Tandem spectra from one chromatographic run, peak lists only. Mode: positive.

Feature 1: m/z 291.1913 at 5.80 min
m/z	Abundance
291.1879	100
239.0489	15
165.0825	14
237.1688	14
97.1036	13
151.0993	12
133.1011	10
247.1517	10
109.0947	10
95.0479	8

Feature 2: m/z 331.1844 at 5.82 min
m/z	Abundance
149.0560	100
331.1837	76
185.1119	12
150.0584	11
295.2251	9
313.2477	9
268.1151	7
313.1288	7
271.2221	7
260.2507	7

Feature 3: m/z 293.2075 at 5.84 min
m/z	Abundance
293.2041	100
275.2058	7
277.2216	7
247.2047	6
179.1370	6
193.1525	5
214.1486	5
176.1008	4
140.8669	4
107.0519	3

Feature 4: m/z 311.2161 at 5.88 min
m/z	Abundance
293.2110	100
125.0566	25
294.2112	24
275.1935	18
295.2173	16
200.1943	13
155.0399	12
293.2765	12
193.1127	11
181.0847	11

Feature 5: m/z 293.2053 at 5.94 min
m/z	Abundance
275.2005	100
229.0660	57
107.0701	52
99.0806	48
238.1075	48
112.0830	40
169.0836	36
275.1441	36
257.0403	33
191.0874	32

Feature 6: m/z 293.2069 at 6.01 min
m/z	Abundance
293.2060	100
164.1204	19
180.0611	11
291.1000	9
83.0865	8
161.1210	8
275.1628	7
291.1720	7
77.0354	2

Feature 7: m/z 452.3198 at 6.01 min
m/z	Abundance
317.1974	100
291.1715	66
450.2783	48
435.2964	47
217.1050	43
436.2885	39
278.1872	35
155.0551	34
175.1407	33
178.1026	32

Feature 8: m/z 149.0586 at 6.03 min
m/z	Abundance
149.0570	100
105.0322	36

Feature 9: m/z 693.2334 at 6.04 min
m/z	Abundance
337.0991	100
379.1234	28
691.3038	23
177.1271	21
379.0887	21
424.2453	20
378.2234	20
321.2075	19
335.1873	19
249.1543	18

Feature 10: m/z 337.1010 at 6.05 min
m/z	Abundance
337.1003	100
335.2168	21

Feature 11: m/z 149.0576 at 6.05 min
m/z	Abundance
149.0576	100
105.0304	16

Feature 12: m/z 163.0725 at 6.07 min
m/z	Abundance
163.0727	100
105.0313	54
106.0325	2

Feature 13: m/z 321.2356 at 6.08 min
m/z	Abundance
193.1021	100
97.1021	91
319.1538	84
176.0988	71
276.1481	65
105.0300	57
155.1044	57
137.1081	56
163.1410	56
281.2437	56

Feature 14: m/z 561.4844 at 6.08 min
m/z	Abundance
561.4902	100
559.3646	10
559.2964	8
279.2347	7
307.2611	7
144.1149	7
245.1276	7
361.3043	6
227.1272	6
303.2518	6

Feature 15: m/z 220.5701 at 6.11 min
m/z	Abundance
163.0725	100
105.0262	92
164.0692	26
215.0141	21
179.0003	20
214.9890	17
106.0326	17
163.0430	12
135.1174	10
197.0046	6

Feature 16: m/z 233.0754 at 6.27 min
m/z	Abundance
233.0753	100
119.0846	8
217.0554	5
197.0051	4
215.0131	2

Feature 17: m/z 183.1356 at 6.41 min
m/z	Abundance
183.1332	100
99.0358	12

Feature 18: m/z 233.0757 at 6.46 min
m/z	Abundance
233.0753	100
215.0121	4
231.1375	3
139.0098	2

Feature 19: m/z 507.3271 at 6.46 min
m/z	Abundance
507.3238	100
133.0844	12
177.1142	10
505.3100	10
89.0569	7
149.0545	7
319.2418	6
377.3259	6
418.2311	5
131.0597	4

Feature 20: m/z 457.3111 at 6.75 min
m/z	Abundance
457.3154	100
455.3265	5
441.3184	3
439.2737	3
455.2945	3
163.1500	2
259.2230	2
139.0979	2
181.0049	2
200.1107	2

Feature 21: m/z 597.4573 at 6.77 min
m/z	Abundance
299.2535	100
281.2409	65
597.4489	55
263.2324	40
133.0836	32
300.2565	26
177.1093	26
415.2497	23
282.2458	21
245.2237	20

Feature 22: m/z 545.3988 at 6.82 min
m/z	Abundance
545.3942	100
543.3911	4
487.3517	3
337.0986	3
542.4600	3
487.3304	2
488.3612	2
245.1417	2
525.3687	2
433.2585	2

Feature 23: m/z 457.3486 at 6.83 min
m/z	Abundance
457.3435	100
399.3145	4
455.3548	4
439.3535	3
419.3176	2
95.0886	2
339.1404	2
154.0895	2
199.1547	2
438.2937	2

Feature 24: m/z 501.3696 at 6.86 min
m/z	Abundance
501.3735	100
499.3537	4
117.0911	3
499.1153	3
175.1313	2
481.3471	2
499.2947	2
168.0557	2
375.2536	2
97.0749	2

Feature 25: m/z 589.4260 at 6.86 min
m/z	Abundance
589.4257	100
587.4024	5
409.3245	4
409.3513	4
410.3562	3
454.7987	2
97.0657	2
233.0704	2
159.1144	2
295.1596	2

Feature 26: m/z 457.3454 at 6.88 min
m/z	Abundance
457.3432	100
455.3485	18
207.1672	5
229.1576	4
247.1709	4
233.1460	4
455.2831	3
437.3316	2
230.1608	2
248.1377	2

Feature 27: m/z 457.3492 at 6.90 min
m/z	Abundance
457.3459	100
455.3458	24
229.1553	7
233.1496	5
437.3379	5
207.1684	4
247.1674	4
438.3513	3
208.1727	3
283.1992	3

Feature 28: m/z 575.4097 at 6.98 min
m/z	Abundance
575.4105	100
573.3674	10
337.0967	10
365.1355	10
573.4136	9
397.3391	9
303.1750	8
169.1046	4
181.0432	4
85.0976	4

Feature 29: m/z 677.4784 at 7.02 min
m/z	Abundance
677.4764	100
365.1338	78
337.1003	47
366.1354	8
338.1084	5
675.4112	3

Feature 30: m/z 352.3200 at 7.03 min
m/z	Abundance
352.3167	100
335.2913	79
333.3037	67
333.2430	54
334.2916	48
133.0879	25
204.1866	25
198.1793	23
105.0326	22
151.0889	18

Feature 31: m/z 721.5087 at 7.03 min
m/z	Abundance
721.5071	100
337.0972	15
365.1368	7
719.4323	6
719.4985	6
407.1718	6
374.1057	6
718.5807	6
107.0489	5
275.2315	5

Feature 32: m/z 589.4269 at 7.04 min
m/z	Abundance
589.4268	100
409.3461	13
410.3488	9
427.3580	3
411.3555	2
412.3735	2
428.3584	1
245.1252	1
587.3776	1
554.3932	1

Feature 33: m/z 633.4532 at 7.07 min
m/z	Abundance
633.4473	100
630.4453	9
337.0580	8
630.2290	6
337.1003	6
261.1104	5
631.4196	5
365.1358	5
109.0648	4
631.2537	4

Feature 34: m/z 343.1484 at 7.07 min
m/z	Abundance
163.0734	100
163.0484	14
164.0783	13
105.0304	8
109.0984	8
341.1944	8
214.0869	7
212.1981	7
317.2498	6
221.1094	6

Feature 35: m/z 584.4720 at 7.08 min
m/z	Abundance
584.4767	100
256.2692	38
567.4515	31
177.1077	25
330.1981	22
329.2966	19
256.2276	19
229.0648	18
261.0947	17
127.1386	17

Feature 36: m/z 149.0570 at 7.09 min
m/z	Abundance
149.0600	100
105.0288	14

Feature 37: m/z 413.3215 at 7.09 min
m/z	Abundance
413.3197	100
411.3594	24
411.2993	6
185.1126	5
96.0946	4
393.3462	4
97.0669	4
199.1446	4
275.2888	3
173.1019	3

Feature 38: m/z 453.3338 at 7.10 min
m/z	Abundance
451.2650	100
453.3357	46
451.1913	12
229.1526	10
435.3505	9
233.1499	9
436.3489	9
189.1539	6
395.1940	5
205.1593	5

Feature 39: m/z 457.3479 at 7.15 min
m/z	Abundance
457.3465	100
325.2881	21
245.2248	13
455.3448	13
95.0836	9
326.2890	6
326.2654	3
327.3042	3
395.3396	3
437.3520	3

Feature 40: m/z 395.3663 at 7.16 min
m/z	Abundance
395.3604	100
393.2797	25
377.3478	19
393.2587	18
160.1262	16
248.2462	15
315.3098	12
133.0863	12
127.1039	12
158.1044	12

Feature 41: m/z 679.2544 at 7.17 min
m/z	Abundance
365.1358	100
337.1043	49
366.1387	20
338.1036	9
677.4893	5
367.1385	5
368.1488	3

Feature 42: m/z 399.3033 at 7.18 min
m/z	Abundance
399.3040	100
186.1218	8
363.3229	8
397.3408	7
301.2362	7
397.2773	6
292.1212	6
397.2360	5
317.2384	5
379.3031	5

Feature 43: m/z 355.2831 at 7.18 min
m/z	Abundance
353.2608	100
149.0592	23
337.2935	23
157.1072	20
333.3026	20
152.9879	19
175.0982	18
105.0403	18
331.2864	17
270.2001	16

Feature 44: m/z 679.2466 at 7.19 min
m/z	Abundance
365.1324	100
337.1021	50
366.1373	37
677.4741	11
338.1077	8
367.1496	4
677.4038	3

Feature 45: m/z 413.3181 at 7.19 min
m/z	Abundance
411.3541	100
281.2567	55
123.0843	43
396.3929	39
141.1593	36
201.1168	35
136.1312	34
99.0812	32
85.0915	31
397.3511	31

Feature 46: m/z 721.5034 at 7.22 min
m/z	Abundance
721.5029	100
365.1382	11
719.4547	11
307.2661	9
248.1058	8
227.1268	8
123.0808	8
157.1160	7
367.1564	7
719.4046	7

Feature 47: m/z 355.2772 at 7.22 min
m/z	Abundance
355.2766	100
165.0735	9
353.2517	9
95.0113	8
293.2730	7
95.0808	7
321.2244	7
117.0716	6
110.1037	6
353.3309	6

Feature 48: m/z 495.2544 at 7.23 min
m/z	Abundance
493.3330	100
439.1962	12
283.1785	11
176.1315	9
201.0838	9
181.1150	7
313.2169	7
479.3930	7
449.2734	7
230.1317	7

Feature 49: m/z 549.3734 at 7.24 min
m/z	Abundance
549.3719	100
337.1005	48
338.1099	8
232.0843	5
89.0637	5
263.1297	4
391.2808	4
196.9637	4
471.3180	4
547.3439	4

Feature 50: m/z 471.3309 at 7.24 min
m/z	Abundance
469.3361	100
411.3195	86
412.3210	63
189.1661	47
453.3368	46
299.1998	39
261.1099	32
177.1229	31
307.2140	30
227.1715	28

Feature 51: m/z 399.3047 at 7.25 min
m/z	Abundance
399.3040	100
208.1601	11
189.1131	10
217.2119	10
187.1128	10
151.1081	9
379.3129	9
301.2137	9
129.0849	8
397.2904	8

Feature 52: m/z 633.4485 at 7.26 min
m/z	Abundance
633.4523	100
631.4153	71
337.1053	14
337.0818	13
215.1164	7
339.2549	7
365.1308	7
617.4386	6
318.2180	6
605.9941	6

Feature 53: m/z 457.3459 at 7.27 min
m/z	Abundance
455.3491	100
457.3518	36
439.3554	14
437.3506	11
421.3365	8
438.3292	5
437.3058	4
264.1746	4
282.1902	4
189.1388	3

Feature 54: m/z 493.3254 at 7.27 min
m/z	Abundance
493.3209	100
491.3320	39
439.1834	25
457.3446	19
449.3192	18
327.2419	16
383.1258	15
429.3388	14
417.1281	13
399.3409	13

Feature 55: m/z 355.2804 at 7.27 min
m/z	Abundance
355.2772	100
100.0355	15
109.1015	12
293.1939	10
332.3042	10
350.3215	10
336.3101	10
289.2542	9
335.2873	8
331.2975	7

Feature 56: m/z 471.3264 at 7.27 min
m/z	Abundance
191.1750	100
411.3203	79
315.1464	61
287.0700	59
469.3367	58
113.0229	50
231.0023	47
455.3388	47
371.2086	44
227.1289	41

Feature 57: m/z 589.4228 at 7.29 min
m/z	Abundance
589.4170	100
411.3611	23
412.3772	11
587.3004	6
303.1962	6
199.0966	4
185.0741	4
337.0805	3
501.3761	3
344.2930	3

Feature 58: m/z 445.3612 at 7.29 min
m/z	Abundance
443.3377	100
445.3600	66
427.3473	41
267.1698	24
215.1176	18
443.2492	18
226.1686	18
425.3520	17
199.1430	16
183.0966	15

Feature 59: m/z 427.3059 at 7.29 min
m/z	Abundance
187.1204	100
411.3467	96
93.0722	95
213.1647	94
410.3442	90
392.3405	86
165.0393	84
121.0967	83
271.1703	71
165.1692	70

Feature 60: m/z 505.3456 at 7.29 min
m/z	Abundance
505.3430	100
502.3743	44
503.3755	32
502.3103	11
337.1688	6
503.3191	5
337.0788	5
346.0922	4
217.0747	4
366.2751	4

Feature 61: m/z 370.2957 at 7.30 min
m/z	Abundance
326.2647	100
95.0442	90
351.2681	71
352.3228	69
181.1220	65
226.1584	65
354.2648	65
245.2069	64
188.1285	62
137.1367	60

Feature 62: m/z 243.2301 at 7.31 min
m/z	Abundance
243.2279	100
103.0651	6
135.1085	6
85.1027	5
145.1170	5
159.1422	5
160.1401	5
89.0525	5
149.1338	5
187.1176	5

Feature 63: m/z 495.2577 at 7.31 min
m/z	Abundance
441.2180	100
479.3892	99
495.2569	86
493.3256	75
493.3615	63
480.4006	48
385.1464	40
329.2905	35
277.1687	31
457.3233	29

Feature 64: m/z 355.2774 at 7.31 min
m/z	Abundance
355.2825	100
331.3018	16
111.0998	9
261.2043	9
186.2032	7
319.2925	7
77.0006	7
213.1289	7
218.2019	7
339.2936	7

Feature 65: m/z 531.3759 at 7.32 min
m/z	Abundance
531.3748	100
529.3675	39
529.3376	23
105.0719	19
319.2063	15
229.1910	15
529.4108	14
529.2850	13
292.2010	13
217.0345	12

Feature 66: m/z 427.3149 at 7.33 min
m/z	Abundance
427.3119	100
381.3148	14
231.1702	10
340.2734	10
339.2526	9
97.1012	8
173.0931	8
195.1088	7
425.3134	7
382.3105	7

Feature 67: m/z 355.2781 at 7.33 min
m/z	Abundance
109.1000	100
337.2851	88
331.3080	86
190.1676	84
159.0724	77
109.0759	74
319.3029	65
261.2533	61
183.1789	57
310.3101	53

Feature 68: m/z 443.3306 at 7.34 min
m/z	Abundance
443.3289	100
441.3218	32
427.3390	16
425.3346	16
381.3123	16
175.1108	13
441.2584	12
109.1005	12
323.2560	10
179.0649	10

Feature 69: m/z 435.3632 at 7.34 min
m/z	Abundance
239.1512	100
89.0609	86
133.0870	70
285.2717	50
329.2813	49
418.3163	48
151.0945	47
90.0573	45
313.2761	40
415.3187	40

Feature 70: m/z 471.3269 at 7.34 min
m/z	Abundance
469.2808	100
453.3394	97
469.3611	87
469.3257	70
469.4436	65
468.4582	59
232.0258	47
369.3466	43
227.1397	39
400.1956	38

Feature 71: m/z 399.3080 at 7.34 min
m/z	Abundance
399.3048	100
379.3193	12
397.1732	9
153.0932	8
291.2932	8
397.3258	8
133.0930	8
186.1169	8
275.1083	7
281.2311	7

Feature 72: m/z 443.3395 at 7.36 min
m/z	Abundance
443.3424	100
441.3236	36
425.3538	24
425.2604	23
427.3516	21
287.1628	16
389.1358	16
149.1275	14
303.1934	13
139.1441	13

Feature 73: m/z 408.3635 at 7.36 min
m/z	Abundance
391.3458	100
391.3055	40
195.1181	21
121.0983	20
254.0984	17
361.3133	16
392.2773	16
95.0801	16
189.1149	16
391.4173	13

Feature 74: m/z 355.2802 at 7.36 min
m/z	Abundance
331.3003	100
223.1429	53
310.3006	52
320.3064	49
253.2062	44
109.1058	40
285.2601	40
319.2858	40
98.9774	38
245.1977	37

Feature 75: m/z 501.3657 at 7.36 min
m/z	Abundance
501.3583	100
316.1736	12
425.2743	11
208.0867	11
241.1569	10
190.1088	10
459.3016	9
303.1555	9
178.1653	8
211.0181	8

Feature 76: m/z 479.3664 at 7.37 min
m/z	Abundance
443.3582	100
461.3499	96
443.3020	46
463.3557	40
209.1460	38
461.3054	37
161.9960	34
91.0535	33
107.0829	32
223.1544	32

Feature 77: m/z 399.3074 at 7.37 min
m/z	Abundance
399.3047	100
397.2779	26
397.3371	17
341.2854	15
215.0278	13
380.2940	13
96.0885	12
246.1936	12
233.0597	12
191.1321	11

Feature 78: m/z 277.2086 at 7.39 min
m/z	Abundance
277.2095	100
181.1142	17
231.0791	13
235.1758	12
275.2718	11
259.2090	10
169.9802	7

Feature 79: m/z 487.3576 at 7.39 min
m/z	Abundance
487.3562	100
485.3273	51
471.3467	48
469.3277	27
213.1061	21
467.3714	18
485.2840	16
472.3547	14
163.1232	14
179.0832	12

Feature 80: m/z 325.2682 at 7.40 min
m/z	Abundance
325.2713	100
281.1320	5
240.1742	4
290.2897	4
323.1824	4
188.1490	4
97.1000	4
137.1238	4
237.2150	4
151.1037	4

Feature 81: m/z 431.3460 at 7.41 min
m/z	Abundance
429.3699	100
431.3428	39
411.3670	32
413.3343	21
189.1243	19
355.1954	16
175.1009	15
217.1606	15
177.1208	14
412.3571	14

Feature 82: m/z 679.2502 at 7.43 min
m/z	Abundance
365.1322	100
337.1058	55
366.1353	26
338.1055	12
677.4228	6
171.1063	5
262.9970	4
184.2099	4
195.1323	4
337.2160	4

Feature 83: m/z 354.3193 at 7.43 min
m/z	Abundance
354.3163	100
331.2992	68
335.2880	66
191.2101	58
109.0988	55
313.2980	46
230.1128	45
233.1061	42
295.1932	41
193.1446	40

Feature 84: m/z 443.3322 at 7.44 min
m/z	Abundance
443.3352	100
441.3197	83
423.3160	27
287.1882	23
427.3513	22
185.1080	19
218.1647	19
390.3394	19
425.3487	19
203.1863	18

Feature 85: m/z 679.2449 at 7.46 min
m/z	Abundance
365.1331	100
337.1031	48
366.1345	26
338.1019	10
365.0644	8
337.0632	7
337.0237	7
677.4333	6
367.1401	4
164.0738	4

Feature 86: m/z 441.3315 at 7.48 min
m/z	Abundance
439.3131	100
425.3345	72
301.2549	60
177.1546	56
217.1768	53
233.0709	53
423.3181	48
163.1480	47
187.1126	46
274.2381	46

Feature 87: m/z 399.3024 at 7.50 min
m/z	Abundance
397.2919	100
95.0871	63
397.2404	60
128.0740	58
131.0858	57
171.1175	56
199.1218	54
286.2589	45
310.2202	45
185.1384	44

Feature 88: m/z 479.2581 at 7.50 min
m/z	Abundance
479.2561	100
477.3335	35
443.3452	13
95.0486	12
258.2382	12
477.3712	12
173.1370	12
291.2607	12
437.3159	12
425.2788	11

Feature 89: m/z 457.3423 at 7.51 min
m/z	Abundance
455.3432	100
287.1657	73
439.3260	59
423.2975	57
437.3279	52
439.3565	49
171.1156	45
243.2157	44
233.1612	42
202.1667	41

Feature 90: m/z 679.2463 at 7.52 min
m/z	Abundance
365.1341	100
337.1000	40
366.1342	18
338.1066	9
676.4709	8
677.4706	5
675.4662	4
367.1374	3

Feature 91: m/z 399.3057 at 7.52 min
m/z	Abundance
399.3017	100
397.3068	20
97.0652	18
397.2768	16
295.1808	14
248.2410	11
383.3194	11
137.1234	10
397.2205	10
382.3170	10

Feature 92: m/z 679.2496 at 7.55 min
m/z	Abundance
365.1311	100
337.1028	33
366.1310	24
338.0999	6
677.4688	5
677.4107	4
367.1325	4
233.0776	3
366.0641	3

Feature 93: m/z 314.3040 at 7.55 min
m/z	Abundance
149.0578	100
150.0623	13
279.2737	6
96.0848	6
174.1354	5
125.0976	5
105.0210	5
312.1936	5
159.1190	4
255.2085	4

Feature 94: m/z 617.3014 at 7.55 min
m/z	Abundance
617.3042	100
615.4111	20
269.1328	13
487.1617	13
315.0851	12
389.1684	9
561.2064	9
614.4886	8
390.1797	8
337.1067	7

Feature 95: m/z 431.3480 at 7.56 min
m/z	Abundance
429.3681	100
412.3641	35
411.3591	34
393.3425	22
429.3024	20
299.2336	10
233.2258	9
253.1992	9
191.1369	9
394.3463	9

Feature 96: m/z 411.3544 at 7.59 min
m/z	Abundance
411.3498	100
393.3371	86
247.1621	75
409.3445	56
395.3717	44
239.1840	39
409.3151	35
325.2856	34
165.1224	33
159.1063	32

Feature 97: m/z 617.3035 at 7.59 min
m/z	Abundance
617.3008	100
315.0932	18
615.4054	16
259.0362	12
543.2323	11
179.0630	11
275.0322	10
515.2451	10
615.4559	10
561.2361	8

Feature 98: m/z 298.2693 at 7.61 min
m/z	Abundance
257.2450	100
239.2326	31
275.2569	23
258.2470	19
95.0848	6
240.2397	5
89.0599	5
276.2519	4
279.2259	4
103.0765	4

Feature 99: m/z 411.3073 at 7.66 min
m/z	Abundance
411.3070	100
409.2901	15
159.0966	9
95.0814	9
398.1627	8
241.2013	8
395.3126	8
205.1494	8
131.0858	8
133.0904	8

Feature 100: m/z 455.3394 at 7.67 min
m/z	Abundance
453.3284	100
437.3464	41
419.3301	22
438.3602	22
436.3235	21
439.3568	20
109.0975	20
110.0994	18
189.1244	18
201.1643	18

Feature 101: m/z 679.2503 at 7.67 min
m/z	Abundance
365.1332	100
337.1022	56
366.1343	25
338.1078	13
367.1402	9
677.4315	8
677.4927	5
479.2910	3

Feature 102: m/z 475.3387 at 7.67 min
m/z	Abundance
473.3339	100
472.3617	59
454.3344	57
299.1023	49
164.0912	48
455.3513	47
455.3085	45
457.3087	43
192.1687	40
472.3268	40

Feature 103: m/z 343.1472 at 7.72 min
m/z	Abundance
163.0741	100
164.0772	15
105.0313	10
163.0401	8
341.2501	5
163.0039	4
97.0994	4
341.2895	4
214.1285	4
176.1275	3

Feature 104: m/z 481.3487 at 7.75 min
m/z	Abundance
481.3454	100
167.1013	6
133.0833	5
439.3049	5
479.3556	5
101.0702	4
479.2403	4
153.0919	4
197.0386	4
168.1266	4

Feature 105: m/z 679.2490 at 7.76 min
m/z	Abundance
365.1322	100
337.1055	38
366.1310	21
338.1047	14
367.1360	5
677.4244	5
677.4740	4

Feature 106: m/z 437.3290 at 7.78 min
m/z	Abundance
311.2480	100
311.2732	93
324.2768	52
435.2670	51
435.3487	49
401.3049	39
312.2710	36
231.2095	34
371.2793	31
417.3347	30

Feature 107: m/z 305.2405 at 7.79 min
m/z	Abundance
305.2442	100
305.0746	24
305.0474	22
305.1710	17
304.1554	15
305.1894	14
305.1284	4

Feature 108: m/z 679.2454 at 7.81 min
m/z	Abundance
365.1339	100
337.0998	52
366.1392	24
338.1039	12
365.0782	9
677.4312	7
677.3445	4
365.0394	4
338.0729	3
250.1769	3

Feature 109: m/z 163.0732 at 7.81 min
m/z	Abundance
163.0736	100
105.0281	18

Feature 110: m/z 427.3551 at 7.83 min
m/z	Abundance
427.3493	100
95.0472	71
425.3383	70
411.3581	38
411.3315	26
409.3488	25
251.1941	24
407.2690	24
165.1631	23
95.0749	23

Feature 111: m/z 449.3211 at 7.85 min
m/z	Abundance
449.3190	100
447.3348	18
337.2850	11
113.0252	10
123.1116	9
133.0724	8
413.4682	8
95.0835	8
303.2371	7
149.0104	7

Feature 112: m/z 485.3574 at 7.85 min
m/z	Abundance
485.3504	100
483.3420	16
291.2287	14
203.1168	13
395.3742	13
82.0729	12
93.0676	11
303.2266	10
482.4753	10
465.3658	10

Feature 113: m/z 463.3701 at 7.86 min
m/z	Abundance
445.3639	100
427.3630	56
463.3644	30
446.3341	27
446.3774	26
341.3130	24
209.1174	21
163.1396	19
197.1308	18
270.1918	18

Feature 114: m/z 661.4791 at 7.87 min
m/z	Abundance
661.4878	100
659.3819	11
305.1459	7
117.0912	7
216.1011	7
291.1961	6
463.3400	6
413.2283	5
371.1670	5
257.1133	5

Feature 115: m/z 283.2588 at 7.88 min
m/z	Abundance
266.2613	100
265.1323	65
95.0839	63
185.1408	53
247.2032	46
157.1212	45
223.1759	43
237.8737	40
248.2411	40
247.0833	37

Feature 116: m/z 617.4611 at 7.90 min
m/z	Abundance
617.4558	100
615.4792	14
615.4247	6
615.3565	6
615.7682	5
319.1883	5
146.0950	5
303.1816	5
97.0995	4
263.2258	4

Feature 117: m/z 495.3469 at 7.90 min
m/z	Abundance
495.3450	100
493.3740	7
493.3274	7
477.3126	7
108.0892	5
477.4004	5
478.3337	5
461.3356	5
271.2418	5
351.3384	5

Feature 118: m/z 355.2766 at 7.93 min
m/z	Abundance
355.2769	100
111.0807	16
99.0374	13
331.2808	13
353.3206	13
332.2955	11
313.3041	11
336.2786	11
338.2647	10
95.0111	10

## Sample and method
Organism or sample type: Homo sapiens
Mass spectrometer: maXis
Study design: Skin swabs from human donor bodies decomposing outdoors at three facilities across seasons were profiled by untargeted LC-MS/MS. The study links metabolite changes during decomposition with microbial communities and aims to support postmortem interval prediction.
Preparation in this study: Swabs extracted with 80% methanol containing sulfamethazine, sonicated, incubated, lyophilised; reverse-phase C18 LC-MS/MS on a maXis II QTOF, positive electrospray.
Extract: 80% methanol
Method: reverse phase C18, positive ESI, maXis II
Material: skin swab
Clinical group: deceased
Treatment: decomposition of donor body outdoors
Title: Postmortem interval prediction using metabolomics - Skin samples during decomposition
